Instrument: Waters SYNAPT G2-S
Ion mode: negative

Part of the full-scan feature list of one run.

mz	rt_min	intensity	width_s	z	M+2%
289.145	8.87	5.0e3	4	-	-
609.169	8.87	4.2e3	10	-	-
465.251	8.87	4.0e3	13	-	-
891.295	8.87	3.8e3	7	-	-
613.125	8.87	3.8e3	15	-	-
513.214	8.87	3.8e3	7	-	-
535.216	8.87	3.2e3	7	-	-
939.409	8.87	3.1e3	8	-	-
845.417	8.89	3.0e4	5	1	25
538.305	8.89	2.1e4	4	-	-
362.166	8.89	1.8e4	8	1	-
475.236	8.89	1.7e4	5	1	-
267.092	8.89	1.2e4	14	-	-
417.251	8.89	9.6e3	4	-	-
515.158	8.89	7.3e3	4	-	-
403.141	8.89	6.0e3	5	-	-
451.236	8.89	5.3e3	4	-	-
431.049	8.89	4.5e3	33	-	-
147.045	8.89	4.2e3	18	-	-
486.082	8.89	3.3e3	37	-	-
527.193	8.91	2.7e4	6	1	-
555.237	8.91	2.0e4	5	1	33
617.233	8.91	2.0e4	5	1	-
199.080	8.91	1.7e4	5	-	-
343.157	8.91	1.6e4	5	-	-
583.202	8.91	1.5e4	6	1	-
328.123	8.91	1.3e4	5	-	-
553.214	8.91	1.3e4	8	-	-
389.152	8.91	1.3e4	7	1	41
451.146	8.91	1.2e4	7	-	-
597.205	8.91	1.1e4	5	-	-
423.114	8.91	1.0e4	10	1	-
155.090	8.91	1.0e4	3	-	-
350.106	8.91	8.6e3	4	-	-
595.255	8.91	6.8e3	4	-	-
733.330	8.91	6.2e3	4	-	-
148.052	8.91	5.5e3	24	-	-
465.068	8.91	4.8e3	14	-	-
1027.491	8.91	4.5e3	4	-	-
673.312	8.91	4.3e3	6	-	-
